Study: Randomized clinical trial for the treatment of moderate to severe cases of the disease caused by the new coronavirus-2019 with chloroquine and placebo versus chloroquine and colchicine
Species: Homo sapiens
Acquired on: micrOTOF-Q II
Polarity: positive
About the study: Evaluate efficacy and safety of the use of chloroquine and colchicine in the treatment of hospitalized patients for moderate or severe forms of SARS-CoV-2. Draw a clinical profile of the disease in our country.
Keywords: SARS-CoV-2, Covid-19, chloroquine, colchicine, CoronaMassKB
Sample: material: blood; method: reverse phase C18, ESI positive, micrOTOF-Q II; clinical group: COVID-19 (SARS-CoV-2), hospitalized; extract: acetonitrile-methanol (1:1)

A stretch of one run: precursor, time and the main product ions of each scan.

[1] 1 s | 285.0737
285.072/1000, 91.048/68, 143.060/62, 105.024/41
138.987/38, 151.027/35, 257.149/33, 129.069/28
124.965/27, 103.980/24

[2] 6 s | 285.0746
285.076/1000, 119.070/86, 257.079/56, 113.053/46
152.025/46, 89.035/42, 151.017/40, 111.112/33
165.111/28, 93.927/26

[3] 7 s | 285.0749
285.075/1000, 257.090/69, 91.056/55, 180.078/50
141.017/49, 118.057/33, 98.996/30, 125.008/25
89.052/22

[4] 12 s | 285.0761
285.077/1000, 89.028/43, 139.027/41, 100.991/39
118.061/35, 104.035/28, 258.089/27, 91.047/26
125.011/22, 150.002/21

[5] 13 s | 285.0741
285.074/1000, 91.045/60, 134.054/40, 143.057/35
145.061/30, 153.024/28, 206.083/28, 125.012/26
127.012/23, 98.989/22

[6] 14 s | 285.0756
285.077/1000, 104.053/103, 91.046/73, 154.033/57
222.109/42, 117.087/38, 119.101/34, 241.035/33
125.008/31, 258.071/30

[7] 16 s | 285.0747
285.074/1000, 104.041/123, 130.034/84, 118.054/79
257.100/61, 129.036/59, 246.946/53, 110.992/52
154.035/45, 125.025/42

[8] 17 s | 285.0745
285.073/1000, 98.983/79, 117.039/56, 126.013/47
118.057/44, 106.027/41, 105.026/37, 257.096/35
193.160/33, 231.890/29

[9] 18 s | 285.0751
285.074/1000, 118.062/98, 117.050/95, 113.006/49
259.072/49, 91.045/48, 192.086/48, 257.065/48
89.029/46, 106.967/45

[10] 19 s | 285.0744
285.076/1000, 257.076/93, 117.059/59, 259.076/56
125.007/48, 139.000/46, 100.000/39, 128.014/31
179.890/30, 138.092/24

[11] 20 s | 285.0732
285.075/1000, 89.028/53, 269.079/47, 125.016/45
178.059/43, 143.064/42, 139.043/42, 257.086/41
119.059/38, 117.053/36

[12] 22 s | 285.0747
285.072/1000, 257.072/83, 148.964/54, 117.049/54
255.067/53, 119.078/46, 105.034/39, 104.049/35
118.063/35, 241.054/35

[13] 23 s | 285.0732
285.074/1000, 125.010/93, 104.048/62, 257.077/61
193.116/53, 114.001/51, 117.055/46, 156.029/36
100.985/32, 227.055/32

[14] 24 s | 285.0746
285.072/1000, 91.038/56, 117.052/49, 156.035/44
89.028/35, 130.925/35, 259.094/32, 116.055/32
222.108/32, 119.080/26

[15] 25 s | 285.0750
285.076/1000, 257.072/88, 283.223/61, 91.047/43
116.992/40, 98.986/36, 122.993/28, 104.046/26
89.029/24, 193.077/22

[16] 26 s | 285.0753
285.077/1000, 257.091/45, 100.984/34, 105.035/34
119.076/28, 153.010/27, 254.017/27, 282.944/26
138.002/25, 259.119/25

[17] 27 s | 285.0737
285.073/1000, 116.043/57, 119.067/52, 105.027/42
193.083/38, 147.068/34, 90.897/34, 118.057/32
126.020/31, 117.047/27

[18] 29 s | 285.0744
285.073/1000, 113.019/57, 102.950/45, 193.102/45
257.103/42, 241.057/41, 117.056/39, 259.079/35
223.878/32, 122.990/30

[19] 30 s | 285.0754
285.073/1000, 115.035/61, 116.077/47, 125.003/45
258.103/45, 257.069/44, 98.994/41, 138.008/40
89.029/39, 117.100/39

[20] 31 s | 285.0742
104.045/1000, 117.050/658, 204.116/333, 116.041/325
154.034/325, 116.941/317, 269.037/308, 114.001/300
198.787/283, 119.071/267

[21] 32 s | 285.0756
285.075/1000, 118.067/70, 91.054/69, 257.088/68
116.036/57, 116.966/50, 191.835/48, 127.019/45
150.963/39, 180.101/39

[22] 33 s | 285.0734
285.077/1000, 117.049/110, 247.892/61, 259.074/59
116.076/51, 99.030/50, 105.022/47, 165.059/44
126.010/43, 167.013/29

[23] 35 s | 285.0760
285.075/1000, 118.055/133, 257.076/80, 98.993/67
132.063/67, 115.019/57, 137.998/52, 126.091/49
91.047/48, 99.996/48

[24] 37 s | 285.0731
285.077/1000, 257.084/131, 91.051/76, 156.036/65
125.012/52, 118.088/51, 116.046/40, 154.043/40
238.984/40, 104.050/38

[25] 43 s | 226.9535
104.995/1000, 90.976/489, 98.919/359, 124.948/304
110.038/185, 113.952/174

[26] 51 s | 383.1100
381.073/1000, 265.021/606, 246.997/500, 264.937/500
303.964/500, 271.085/481, 264.763/433, 325.259/433
267.082/414, 116.886/394

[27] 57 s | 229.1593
96.074/1000, 142.086/436, 114.064/248, 124.068/165
100.072/106, 170.062/94, 115.057/91, 86.065/89
102.046/76, 97.075/71

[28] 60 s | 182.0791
119.044/1000, 91.048/983, 107.049/730, 123.041/668
136.072/494, 95.042/396, 108.047/180, 92.054/143
137.074/104, 109.059/103

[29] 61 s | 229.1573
96.076/1000, 142.080/401, 97.080/271, 229.159/256
133.022/205, 98.052/172, 114.062/167, 126.085/130
102.088/107, 125.064/107

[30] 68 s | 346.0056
302.016/1000, 112.109/317, 303.018/161, 258.024/140
346.006/124, 304.903/105, 284.082/83, 111.086/81
326.971/69, 120.094/65

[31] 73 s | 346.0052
302.018/1000, 112.096/811, 258.022/326, 97.071/248
111.085/167, 299.049/128, 99.084/113, 98.066/105
304.027/105, 284.032/95

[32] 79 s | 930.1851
293.094/1000, 639.102/947, 294.097/759, 640.095/624
295.116/372, 315.080/346, 347.020/320, 624.180/290
160.059/252, 297.145/180

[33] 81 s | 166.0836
120.077/1000, 103.050/613, 121.079/152, 104.053/71
91.048/60, 102.042/60, 107.046/34, 93.062/22

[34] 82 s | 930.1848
293.093/1000, 295.087/393, 294.103/369, 639.090/368
638.091/359, 640.104/198, 641.106/109, 580.166/69
585.159/68, 160.079/64

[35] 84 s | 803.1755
293.094/1000, 294.098/380, 638.090/197, 639.099/96
132.064/88, 114.051/55, 295.099/44, 640.091/34
160.061/26

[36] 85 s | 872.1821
293.098/1000, 580.086/281, 422.197/171, 581.082/166
347.017/103, 527.178/101, 583.099/96, 160.055/89
112.101/87, 236.110/77

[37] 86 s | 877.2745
293.096/1000, 294.100/457, 295.098/269, 132.060/60
296.106/38, 162.050/36, 302.002/35, 328.205/34
337.199/32, 294.273/30

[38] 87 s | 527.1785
102.052/1000, 293.096/529, 132.062/332, 345.998/141
114.047/136, 160.055/131, 235.079/72, 194.046/54
294.086/53, 302.016/44

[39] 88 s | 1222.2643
293.093/1000, 930.183/340, 931.187/113, 294.097/85
638.102/83, 932.182/46, 295.099/26, 639.104/21

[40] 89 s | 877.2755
293.093/1000, 294.093/739, 295.097/232, 296.095/53
161.051/49, 160.081/41, 585.106/29, 301.853/26
315.103/23

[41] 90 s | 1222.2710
293.095/1000, 930.182/309, 931.180/128, 294.099/76
638.096/58, 932.175/47, 639.099/31, 928.188/30

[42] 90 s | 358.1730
358.170/1000, 96.071/522, 143.111/342, 103.046/286
126.037/280, 339.227/255, 98.037/248, 133.085/230
102.051/224, 119.074/224

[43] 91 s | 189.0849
102.049/1000, 127.016/150, 102.609/20

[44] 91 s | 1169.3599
293.095/1000, 585.184/299, 294.097/109, 586.181/89
877.272/59, 872.187/28, 878.269/26, 580.086/26
873.180/24, 527.184/23

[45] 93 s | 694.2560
358.174/1000, 359.176/190, 360.175/113, 402.166/112
102.036/66, 122.093/50, 404.163/27, 403.173/27
293.098/23, 101.067/23

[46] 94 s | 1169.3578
293.095/1000, 585.182/296, 294.098/126, 877.263/72
586.189/65, 587.186/30, 872.169/28, 878.285/22
873.178/21

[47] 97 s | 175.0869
102.047/1000, 148.066/188, 111.034/97, 102.119/56

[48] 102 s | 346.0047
302.014/1000, 112.096/644, 258.021/368, 97.068/188
303.012/158, 98.077/144, 99.085/144, 111.089/121
304.035/90, 300.017/75

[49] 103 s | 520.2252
520.219/1000, 122.053/539, 102.041/448, 358.170/413
293.096/392, 132.057/371, 371.194/322, 382.148/322
348.183/294, 360.095/280

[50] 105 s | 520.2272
520.225/1000, 293.082/930, 302.100/542, 302.004/450
266.104/434, 382.155/403, 126.029/357, 97.993/333
175.091/326, 261.152/310

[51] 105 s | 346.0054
302.017/1000, 112.095/457, 97.068/364, 99.087/266
258.032/257, 303.021/211, 111.090/134, 113.096/97
301.019/87, 98.084/83

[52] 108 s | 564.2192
520.228/1000, 284.110/322, 521.229/248, 302.122/237
358.176/143, 122.058/124, 285.118/106, 102.031/103
522.231/94, 502.222/91

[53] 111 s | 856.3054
520.223/1000, 521.231/907, 293.093/320, 523.248/293
522.246/253, 358.168/227, 566.298/217, 400.188/167
94.064/160, 284.082/157

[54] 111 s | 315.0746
315.076/1000, 257.061/73, 112.030/65, 138.106/55
255.210/53, 98.080/39, 228.932/35, 262.249/23
79.950/19, 313.226/11

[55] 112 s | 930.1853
293.095/1000, 639.094/754, 641.090/606, 295.086/577
638.104/568, 294.089/357, 640.100/271, 349.018/123
315.074/114, 596.164/100

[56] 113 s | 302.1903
302.192/1000, 102.087/806, 103.089/96, 123.114/44
156.021/42, 115.986/41, 269.029/39, 138.007/38
249.934/38, 121.020/34

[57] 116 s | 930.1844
293.095/1000, 639.105/355, 294.088/325, 349.005/243
638.077/175, 640.099/152, 347.017/140, 160.054/124
641.104/98, 642.106/93

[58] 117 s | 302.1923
302.188/1000, 102.087/606, 106.072/47, 95.095/44
111.089/37, 123.122/35, 128.099/35, 116.104/18
256.085/15

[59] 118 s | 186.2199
98.053/1000, 118.064/860, 115.051/638, 117.061/486
126.087/257, 102.042/202, 143.069/191, 157.096/179
103.045/156, 146.065/152

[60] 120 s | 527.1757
102.051/1000, 293.095/583, 132.060/418, 114.048/155
235.095/111, 101.039/103, 346.071/91, 103.060/75
107.043/75, 133.062/65

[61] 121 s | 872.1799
293.103/1000, 277.257/300, 638.051/259, 358.172/234
566.223/208, 236.092/183, 581.073/183, 688.052/173
581.252/162, 580.108/152

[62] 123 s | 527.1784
102.051/1000, 293.094/886, 132.064/292, 114.046/101
294.098/80, 103.060/71, 235.089/66, 311.289/56
101.032/53, 133.058/53

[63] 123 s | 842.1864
294.096/1000, 293.100/960, 639.098/619, 638.090/354
160.061/191, 161.074/187, 315.063/187, 485.215/164
553.101/147, 316.073/137

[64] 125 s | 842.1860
293.096/1000, 294.085/525, 639.099/350, 640.112/302
638.099/217, 295.106/198, 287.988/143, 300.019/143
635.244/105, 606.973/83

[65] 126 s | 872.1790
293.092/1000, 581.086/572, 422.204/179, 580.106/179
583.098/151, 582.086/130, 607.239/130, 640.087/130
161.059/112, 638.052/109

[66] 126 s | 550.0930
112.092/1000, 346.005/971, 315.083/512, 302.016/431
347.002/431, 343.996/299, 288.161/293, 303.055/259
97.067/241, 102.047/241

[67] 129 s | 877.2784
294.100/1000, 293.096/851, 295.091/273, 587.171/114
247.094/111, 58.038/104, 293.222/93, 315.067/93
114.053/91, 608.162/88

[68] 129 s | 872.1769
293.091/1000, 581.085/934, 422.205/275, 292.096/209
377.259/203, 294.097/187, 854.394/165, 639.094/159
582.116/154, 584.255/143

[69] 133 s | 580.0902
293.091/1000, 102.047/823, 274.227/224, 324.243/159
459.165/134, 146.050/126, 294.102/112, 303.197/72
415.891/72, 101.902/69

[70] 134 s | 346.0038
302.014/1000, 112.102/287, 97.069/169, 258.030/135
98.074/110, 113.105/92, 111.086/67, 109.074/64
98.980/60, 101.961/57

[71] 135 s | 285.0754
285.075/1000, 116.043/102, 105.032/59, 143.054/53
91.059/48, 117.066/47, 115.048/35, 124.996/35
206.077/35, 259.073/34

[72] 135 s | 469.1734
293.093/1000, 294.099/281, 132.060/227, 102.049/169
114.053/92, 281.961/52, 273.121/38, 295.094/30
103.026/28, 452.119/28

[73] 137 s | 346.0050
112.097/1000, 302.015/993, 111.088/526, 258.034/397
97.071/255, 303.015/152, 98.083/138, 141.985/138
300.022/124, 333.301/115

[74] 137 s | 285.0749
285.075/1000, 89.041/39, 127.022/33, 91.049/32
205.199/32, 126.005/27, 154.038/26, 259.092/21
258.892/19, 272.252/15

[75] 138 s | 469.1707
293.094/1000, 102.055/174, 294.096/113, 295.100/75
132.069/74, 114.059/45, 291.158/45, 270.952/40
124.032/36, 409.153/28

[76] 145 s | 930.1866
293.091/1000, 294.091/438, 641.109/392, 640.112/297
639.099/277, 638.098/163, 295.091/131, 305.017/105
348.034/105, 756.172/102

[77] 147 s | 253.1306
103.037/1000, 128.058/339, 68.086/323, 133.072/252
146.903/157, 103.912/134, 107.051/126

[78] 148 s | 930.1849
293.094/1000, 294.096/447, 640.093/251, 638.102/191
295.106/178, 639.079/171, 641.078/163, 327.054/133
217.817/128, 886.976/116

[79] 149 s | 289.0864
289.083/1000, 273.124/445, 287.076/310, 132.059/60
116.982/46, 139.914/34, 273.759/31, 284.273/22
287.352/20, 273.966/13

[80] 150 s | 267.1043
103.033/1000, 51.461/336, 50.735/282, 45.643/218

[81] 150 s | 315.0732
315.070/1000, 299.019/137, 112.012/105, 269.006/98
123.928/95, 289.061/59

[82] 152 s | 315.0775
294.101/1000, 158.036/923, 112.085/904, 299.019/827
132.051/596, 313.383/404, 155.963/385, 155.881/327
313.059/308, 134.881/250

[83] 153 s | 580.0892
293.092/1000, 102.049/708, 133.078/129, 482.005/121
294.079/110, 286.131/105, 347.024/89, 299.287/80
350.131/78, 504.235/75

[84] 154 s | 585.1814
293.095/1000, 132.061/170, 294.093/118, 114.048/104
102.052/32, 160.058/27, 133.060/24, 295.103/21

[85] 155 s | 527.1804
102.051/1000, 293.100/505, 132.070/114, 349.003/97
114.051/91, 133.073/79, 103.070/68, 302.008/66
351.014/65, 403.202/54

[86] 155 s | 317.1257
315.077/1000, 101.068/313, 257.081/313, 187.066/283
110.078/259, 287.998/253, 289.048/247, 301.088/235
290.109/217, 300.116/175

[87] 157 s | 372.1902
97.010/1000, 327.137/983, 122.050/930, 94.063/842
128.020/825, 119.090/807, 154.088/790, 111.043/772
168.066/755, 336.013/614

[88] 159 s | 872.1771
293.088/1000, 581.090/369, 196.829/215, 580.081/177
102.049/173, 582.156/127, 698.170/119, 332.906/115
699.150/115, 583.063/112

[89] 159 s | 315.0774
315.073/1000, 108.075/69, 226.214/60, 122.104/59
102.093/57, 126.031/57, 257.091/50, 289.066/50
122.024/43, 244.906/11

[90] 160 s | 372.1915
372.187/1000, 94.059/532, 102.033/246, 101.058/199
126.033/170, 108.078/165, 121.082/158, 127.011/155
325.056/91, 358.149/74

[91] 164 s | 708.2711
372.188/1000, 373.193/222, 374.185/101, 416.189/52
122.054/42, 647.009/36, 293.092/34, 417.181/34
315.074/29, 94.058/24

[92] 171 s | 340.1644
340.160/1000, 293.091/453, 164.049/438, 96.039/391
111.040/352, 108.089/289, 281.178/289, 101.066/266
98.072/258, 114.039/250

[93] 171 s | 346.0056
302.018/1000, 112.099/562, 97.068/370, 111.091/274
303.025/197, 113.100/126, 95.057/94, 99.083/71
300.015/71, 258.094/68

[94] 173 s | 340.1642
340.166/1000, 121.081/201, 111.026/192, 305.115/171
114.032/154, 302.008/150, 257.290/107, 196.046/85
300.085/77, 296.750/56

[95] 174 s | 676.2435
384.155/1000, 385.157/235, 340.164/138, 114.032/69
141.102/56, 386.147/49, 298.119/38, 293.106/37
100.013/25, 126.083/25

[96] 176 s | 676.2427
384.151/1000, 385.161/205, 340.160/139, 386.145/117
114.036/75, 293.099/55, 298.119/41, 141.096/36
341.166/29

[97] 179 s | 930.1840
293.093/1000, 639.098/208, 430.193/174, 303.031/171
295.173/161, 347.010/158, 294.099/144, 348.065/144
641.080/138, 642.120/128

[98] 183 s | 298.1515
103.036/1000, 283.173/711, 133.084/179, 89.056/93
105.066/68, 239.147/52, 257.239/50, 284.183/49
177.124/45, 137.136/41

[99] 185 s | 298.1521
103.036/1000, 283.168/998, 104.041/192, 133.074/152
125.002/102, 109.095/100, 176.827/87, 285.747/40
258.812/37, 101.953/32

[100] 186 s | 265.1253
130.046/1000, 91.049/849, 131.045/489, 136.073/248
129.066/219, 101.062/190, 118.056/135, 108.058/35
103.050/26

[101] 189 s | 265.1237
91.051/1000, 130.046/825, 92.051/158, 129.062/98
101.065/77, 131.049/76, 136.070/66, 102.045/62
90.030/37, 95.942/28

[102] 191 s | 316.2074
316.209/1000, 102.086/825, 103.031/140, 123.116/71
103.085/55, 115.039/55, 297.159/27, 103.914/24
113.052/19, 128.112/19

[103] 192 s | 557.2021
293.095/1000, 132.062/144, 294.099/112, 114.053/52
396.027/25

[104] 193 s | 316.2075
316.206/1000, 102.086/824, 103.035/112, 115.038/51
103.085/49, 123.114/35, 298.207/23, 132.024/20
121.090/19, 287.992/19

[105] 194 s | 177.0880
102.051/1000, 99.082/438, 120.985/417, 105.087/198

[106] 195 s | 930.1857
293.085/1000, 640.116/231, 691.993/211, 161.057/190
603.672/169, 272.122/165, 641.096/161, 638.081/145
422.140/136, 642.145/132

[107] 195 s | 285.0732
285.076/1000, 91.051/55, 153.017/52, 256.064/47
118.060/41, 257.084/41, 258.075/41, 199.020/40
259.123/32, 135.993/31

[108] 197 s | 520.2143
520.209/1000, 344.186/694, 368.133/433, 102.049/192
345.187/103, 143.048/97, 191.091/94, 151.114/71
327.198/70, 305.941/65

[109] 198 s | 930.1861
293.095/1000, 640.091/1000, 349.016/938, 641.086/521
756.149/349, 295.119/343, 348.016/315, 160.047/308
161.073/301, 545.092/301

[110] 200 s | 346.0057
302.015/1000, 112.095/788, 97.069/304, 258.029/295
111.089/211, 303.027/155, 113.100/106, 115.973/96
97.976/59, 145.979/59

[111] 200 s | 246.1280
104.046/1000, 94.058/114, 105.048/107, 228.116/51
204.116/42, 132.059/26, 118.058/25, 95.064/21
117.050/20

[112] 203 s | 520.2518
327.196/1000, 328.197/189, 344.183/69, 283.168/58
368.126/56, 345.186/44, 102.055/32, 133.080/30
141.018/26, 329.239/26

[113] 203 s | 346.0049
302.014/1000, 112.098/452, 97.071/310, 303.017/293
111.087/238, 258.032/186, 113.102/107, 99.086/93
106.058/63, 141.982/63

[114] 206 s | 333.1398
315.127/1000, 333.138/575, 273.123/368, 316.129/178
274.110/99, 299.087/72, 271.121/66, 118.063/59
115.048/58, 143.071/46

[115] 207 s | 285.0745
285.076/1000, 125.009/64, 117.050/63, 119.062/63
91.040/44, 103.091/41, 255.058/40, 116.042/40
193.088/40, 110.084/39

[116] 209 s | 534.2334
341.176/1000, 103.034/321, 342.180/152, 293.101/123
313.170/119, 323.168/111, 295.185/91, 133.075/82
270.111/69, 517.239/63

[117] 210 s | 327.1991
133.083/1000, 327.195/965, 103.034/510, 89.053/490
110.103/295, 177.100/285, 126.005/270, 299.284/205
283.164/155, 121.042/135

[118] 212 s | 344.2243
327.198/1000, 133.082/471, 328.200/202, 283.172/109
112.096/52, 302.020/48, 329.203/27, 309.188/22
